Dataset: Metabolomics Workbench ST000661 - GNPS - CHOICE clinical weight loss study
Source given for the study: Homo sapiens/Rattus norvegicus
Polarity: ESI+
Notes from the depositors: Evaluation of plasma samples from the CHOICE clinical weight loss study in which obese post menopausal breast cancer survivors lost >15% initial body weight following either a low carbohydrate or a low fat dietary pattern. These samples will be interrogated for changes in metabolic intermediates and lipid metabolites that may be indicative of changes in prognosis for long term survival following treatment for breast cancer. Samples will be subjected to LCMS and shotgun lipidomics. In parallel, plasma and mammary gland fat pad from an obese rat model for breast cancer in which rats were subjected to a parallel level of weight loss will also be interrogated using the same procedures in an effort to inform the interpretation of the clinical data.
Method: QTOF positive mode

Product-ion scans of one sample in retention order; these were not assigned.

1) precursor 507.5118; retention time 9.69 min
507.5118,100; 255.2325,22; 237.2180,19; 195.0420,11; 135.1139,9; 125.0973,7; 227.1996,6; 219.2105,6; 129.0907,3

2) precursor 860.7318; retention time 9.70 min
860.7288,100; 549.4864,93; 551.5012,21; 843.7053,17; 577.5121,10; 587.4655,4; 547.4686,2; 573.4869,2; 615.5045,2

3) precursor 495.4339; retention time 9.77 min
495.4404,100; 259.0670,25; 183.1721,13

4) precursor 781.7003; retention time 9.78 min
781.6991,100; 467.4064,34; 577.5201,32; 549.4896,31; 746.6105,25; 521.4457,22; 493.4243,18; 495.4410,14; 265.2535,8; 59.0666,8; 507.4307,8; 579.5270,8; 722.5099,8; 521.4668,7; 598.4775,7; 746.6414,6; 224.0450,5; 763.6400,5; 743.4853,5; 223.0410,5; 476.3273,5; 598.5036,5; 508.4611,4; 184.0716,4; 734.5906,4; 722.4780,4; 580.5249,3; 523.4610,3; 222.0503,3; 536.4844,2; 506.4306,2; 475.3314,2; 185.0718,2; 155.1453,2; 552.4851,2; 59.0839,2

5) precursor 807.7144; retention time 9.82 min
807.7144,100; 495.4334,25; 547.4695,24; 493.4251,21; 184.0732,19; 519.4360,18; 575.5012,18; 521.4517,12; 549.4851,8; 577.5087,6; 59.0641,6; 624.5535,5; 789.7694,5; 524.5247,5; 603.5289,4; 575.5215,4; 263.2368,4; 772.6445,4; 605.5389,3; 185.0765,3; 507.4258,3; 239.2377,3; 576.4865,3; 748.4835,2; 550.4890,2; 624.5012,2; 744.4496,2; 623.4921,2; 551.4989,2; 525.5294,2; 507.4430,2; 547.5082,1; 59.0789,1; 221.0524,1; 535.4662,1; 286.3048,1

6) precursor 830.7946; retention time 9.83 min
533.4545,100; 535.4706,97; 559.4707,69; 573.4841,66; 571.4686,65; 813.6927,61; 548.5399,39; 599.5010,29; 601.5164,29; 545.4560,23; 550.5551,22; 812.7844,21; 561.4907,19; 531.4395,19; 587.5023,18; 585.4847,16; 795.6901,15; 557.4561,14; 566.5502,14; 549.4922,11; 261.2202,10; 547.4705,9; 311.2611,8; 647.5023,8; 337.2740,7; 575.5006,7; 263.2393,7; 568.5629,6; 828.1355,5; 284.2994,5; 530.5317,5; 537.4872,4; 543.4413,4; 317.2515,4

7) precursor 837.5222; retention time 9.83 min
837.5221,100; 533.4545,15; 548.5522,14; 819.0411,14; 571.4662,11; 535.4772,10; 559.4634,9; 535.4499,7; 812.7997,5; 585.4916,5; 573.4981,5; 340.0126,4; 552.4981,2; 449.0034,2

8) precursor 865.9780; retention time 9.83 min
577.5094,100; 606.5450,96; 592.5069,74; 579.5223,73; 578.5068,54; 576.5057,51; 848.7369,44; 830.7130,29; 830.7537,29; 583.4386,24; 578.5284,24; 847.8128,22; 605.5164,19; 551.4973,18; 605.5389,12; 266.2876,12; 575.4963,12; 552.4799,12; 549.5197,12

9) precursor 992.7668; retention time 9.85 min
798.6650,100; 992.7621,79; 797.6619,17; 671.4960,17; 647.5050,8; 217.0163,8; 923.7120,6; 647.4869,4; 798.8689,3; 218.0281,2; 798.6118,2; 798.7473,2

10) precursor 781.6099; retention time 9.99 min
781.6179,100; 598.4825,21; 538.4905,19; 197.0825,15; 536.4653,15; 522.4568,13; 481.4138,11; 564.4871,8; 523.4745,8; 508.4347,6; 507.4465,6; 564.5156,5; 493.4215,5; 482.4318,5; 722.4760,4; 535.4612,3; 523.4971,3; 184.0710,3; 146.9849,3; 746.6046,2; 171.1404,2; 507.4301,2; 496.4497,2

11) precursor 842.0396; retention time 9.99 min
629.9887,100; 823.7088,69; 599.4996,59; 628.9800,40; 559.4726,28; 452.9664,25; 236.2385,18; 824.0438,17; 184.0710,16

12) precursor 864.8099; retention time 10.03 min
864.8117,100; 577.5161,90; 262.2529,14; 584.5762,14; 549.4869,7; 495.4359,6; 847.7366,5; 551.4985,5; 523.4695,4; 565.4841,4; 575.4992,4; 584.4755,3; 603.5319,3; 591.4995,3; 583.4643,3; 610.4837,3; 197.0832,2; 264.2678,2; 236.2390,2; 608.6004,2; 561.4885,2; 846.8307,2; 846.6655,2; 622.4837,2; 605.5449,2; 562.4916,2

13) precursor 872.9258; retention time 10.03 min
575.4957,100; 855.7330,97; 577.5091,85; 576.5062,82; 599.4944,81; 574.4908,74; 598.4911,59; 573.4842,36; 601.5097,36; 600.5058,27; 597.4863,17; 837.7205,15; 572.4752,13; 869.9859,10; 261.2211,8; 603.5257,7; 262.2254,6; 602.5198,6; 263.2342,5; 338.2766,4; 314.2771,4; 337.2731,4; 313.2747,3; 243.2103,3; 571.4709,3; 579.5239,3; 578.5224,3; 244.2145,3; 854.7297,3; 264.2405,2; 339.2860,2; 318.2519,2

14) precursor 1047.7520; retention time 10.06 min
1047.7526,100; 195.0363,100; 901.7270,8; 116.9660,3; 902.7123,3; 853.7323,3; 951.7329,2

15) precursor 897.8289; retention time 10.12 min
576.5052,100; 575.5020,62; 880.7447,54; 600.5052,35; 624.5053,34; 598.4901,21; 599.5014,18; 602.5198,18; 623.5012,15; 626.5199,13; 597.4859,11; 287.2366,9; 601.5173,9; 313.2734,7; 862.7329,6; 337.2733,6; 269.2261,6; 894.9261,6; 203.1794,6; 604.5350,5; 550.4885,5; 625.5167,5; 288.2402,5; 574.4856,5; 549.4860,5; 339.2885,4; 338.2769,4; 578.5189,4; 314.2771,3; 270.2296,3; 573.4845,3; 603.5316,3; 204.1825,2; 311.2570,2

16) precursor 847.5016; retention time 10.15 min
549.4865,100; 550.4901,94; 573.4864,68; 574.4906,64; 575.5012,62; 576.5059,62; 547.4711,54; 602.5211,48; 548.4734,46; 601.5162,46; 830.7261,23; 829.7284,11; 263.2374,5; 812.7207,3; 578.5208,3; 845.0552,3; 577.5145,3; 551.4988,3; 604.5327,3; 237.2206,2; 811.7099,2; 313.2748,2; 825.6962,2

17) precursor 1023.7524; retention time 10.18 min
195.0367,100; 1023.7468,91; 601.5163,69; 625.5121,44; 575.4977,28; 649.5142,27; 623.5051,25; 905.7524,13; 603.5372,12; 339.2835,9; 922.7783,7; 116.9688,7; 168.9870,7; 269.2230,6; 337.2771,5; 203.1817,4; 201.1632,4; 265.2500,4; 601.5571,4; 313.2727,4; 651.5432,4; 597.4993,4; 627.5240,4; 263.2339,3; 878.7296,3; 625.5855,3; 599.4991,3; 287.2386,3; 121.1026,3; 877.7336,3; 245.2302,3; 173.1352,2; 877.7194,2

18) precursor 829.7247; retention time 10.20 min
829.7224,100; 573.4849,24; 551.5024,14; 811.7087,10; 261.2224,6; 313.2719,4; 549.4814,3; 601.5170,3; 499.4465,3; 575.4972,2; 523.4793,2; 299.1320,2; 317.2509,2; 563.4928,2; 575.5255,2; 184.0735,2; 547.4686,1; 535.4681,1; 509.4601,1; 243.2120,1; 551.5524,1; 549.5070,1; 573.4029,1; 550.3968,1; 574.5446,1; 563.4108,1; 550.4315,1; 517.4727,1; 285.2411,1; 499.4721,1; 261.2425,1

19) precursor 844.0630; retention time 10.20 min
601.5230,100; 561.4795,59; 563.5162,56; 826.7787,36; 545.4983,22; 299.2609,22; 184.0691,13

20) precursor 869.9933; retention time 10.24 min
599.5038,100; 855.7576,80; 588.6022,50; 851.7570,37; 265.2701,37; 236.2369,23; 264.2701,21; 589.6011,19; 837.7336,19; 543.4811,16; 591.5381,16; 587.6102,16; 866.9971,15; 525.4651,15; 261.2210,15; 577.5120,12; 573.4884,12; 855.7150,11; 247.2465,8; 95.0925,8; 327.2855,7; 319.2585,7; 613.5844,6; 612.5052,6; 587.5828,6; 339.2842,5; 287.2366,4; 266.2867,4

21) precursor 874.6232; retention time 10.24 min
577.5110,100; 576.5049,95; 601.5080,95; 600.5056,92; 575.4971,71; 857.7476,63; 578.5198,52; 579.5242,44; 574.4895,44; 599.5022,29; 603.5251,17; 602.5198,17; 856.7480,16; 573.4859,15; 839.7349,8; 261.2234,6; 262.2241,6; 263.2361,5; 871.9937,5; 313.2738,4; 339.2883,4; 314.2750,4; 264.2394,3; 340.2917,3; 838.7325,3; 243.2109,2; 337.2744,2; 574.6804,2

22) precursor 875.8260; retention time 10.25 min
577.5096,100; 578.5148,97; 576.5023,89; 601.5087,86; 602.5121,81; 858.7497,79; 579.5234,55; 575.4944,53; 600.5021,44; 580.5278,37; 574.4904,21; 603.5239,17; 604.5270,16; 840.7454,13; 872.9960,7; 599.5020,7; 573.4882,6; 340.2921,5; 263.2313,5; 857.7427,4; 314.2768,4; 262.2254,4; 261.2229,4; 264.2403,3; 339.2890,3; 244.2144,3; 313.2726,3

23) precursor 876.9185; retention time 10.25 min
578.5112,100; 577.5068,91; 602.5129,84; 579.5195,80; 603.5186,67; 859.7594,62; 576.4993,55; 601.5084,47; 575.4938,41; 580.5287,40; 581.5270,25; 600.5071,17; 604.5280,15; 605.5303,14; 574.4877,11; 599.5048,9; 858.7648,8; 264.2373,6; 263.2315,6; 816.6569,5; 841.7355,5; 341.2953,5; 314.2775,4; 262.2242,4; 339.2858,4; 340.2911,4; 841.7552,4

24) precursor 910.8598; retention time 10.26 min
589.5167,100; 892.8458,47; 893.7563,45; 903.7361,30; 611.5023,26; 623.5015,22; 613.5162,21; 577.5166,19; 563.5016,17; 625.5187,16; 651.5313,12; 637.5157,11; 287.2368,9; 612.6054,8; 591.5333,8; 601.5173,8; 339.2888,6; 549.4846,6; 269.2258,6; 606.6152,6; 599.4969,6; 907.9001,5; 337.2737,5; 875.7454,4; 264.2668,4; 203.1802,4; 587.4994,4; 327.2867,3; 262.2506,3; 575.5015,3; 325.2757,3; 630.6094,3; 313.2557,2

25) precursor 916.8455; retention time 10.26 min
916.8415,100; 605.5500,38; 898.8601,20; 612.6030,14; 262.2527,10; 575.4955,9; 603.5307,9; 899.7673,6; 264.2693,5; 589.5213,4; 614.6224,3; 913.9049,3; 616.6066,3; 913.8182,2; 577.5132,2; 563.5095,2; 634.6033,2; 601.5115,2; 617.5142,2

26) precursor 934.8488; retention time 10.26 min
934.8478,100; 916.8480,26; 612.6091,5; 589.5239,4; 613.5172,4; 637.5159,3; 630.6075,3; 264.2691,3; 262.2545,3; 606.6150,3; 916.7255,3; 917.7491,2; 899.7406,2; 614.6074,2; 917.7775,2; 649.5389,2; 654.6055,2; 652.6016,2; 647.5153,2; 635.5026,1; 647.4944,1; 625.5150,1; 865.7460,1; 931.7403,1; 931.8448,1; 931.9168,1; 652.6201,1; 633.4887,1; 630.6365,1; 916.9296,1; 866.7168,1; 293.2324,1; 339.2981,1; 652.5590,1; 623.5039,1; 605.5481,1

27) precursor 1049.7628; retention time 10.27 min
195.0361,100; 1049.7571,92; 116.9695,11; 953.7377,5; 903.7466,5; 867.7491,5; 996.6513,4; 168.9822,3

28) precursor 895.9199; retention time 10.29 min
577.5134,100; 578.5231,91; 599.5034,90; 580.5271,87; 579.5133,72; 881.7715,71; 878.7359,66; 525.4516,48; 853.7188,43; 579.5499,43; 613.5068,37; 599.5278,36; 597.4710,36; 577.3859,36; 895.9300,36; 881.8036,35; 827.7271,34; 881.7469,31; 615.4999,29; 881.7220,26; 265.2654,24; 262.2483,24; 639.5719,23; 603.5367,22; 601.5137,22; 578.4897,21; 313.2790,21; 613.6057,18; 877.7578,18; 860.6901,17; 853.7311,17; 830.6923,17

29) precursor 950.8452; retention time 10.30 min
604.5355,100; 605.5392,94; 651.5223,51; 603.5300,48; 933.7767,47; 650.5207,40; 602.5215,16; 649.5114,15; 653.5433,14; 627.5261,9; 601.5134,9; 340.2914,7; 628.5348,7; 312.2409,6; 339.2875,6; 629.5425,6; 652.5380,5; 311.2358,5; 648.4993,5; 626.5204,4; 915.7697,4; 265.2495,3; 294.2306,3; 947.7747,3

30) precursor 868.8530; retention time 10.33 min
868.8456,100; 612.6070,25; 264.2681,22; 586.5914,2; 866.0971,2; 390.3737,1; 865.7302,1; 236.2352,1; 630.6249,1; 551.5047,1; 520.5052,1
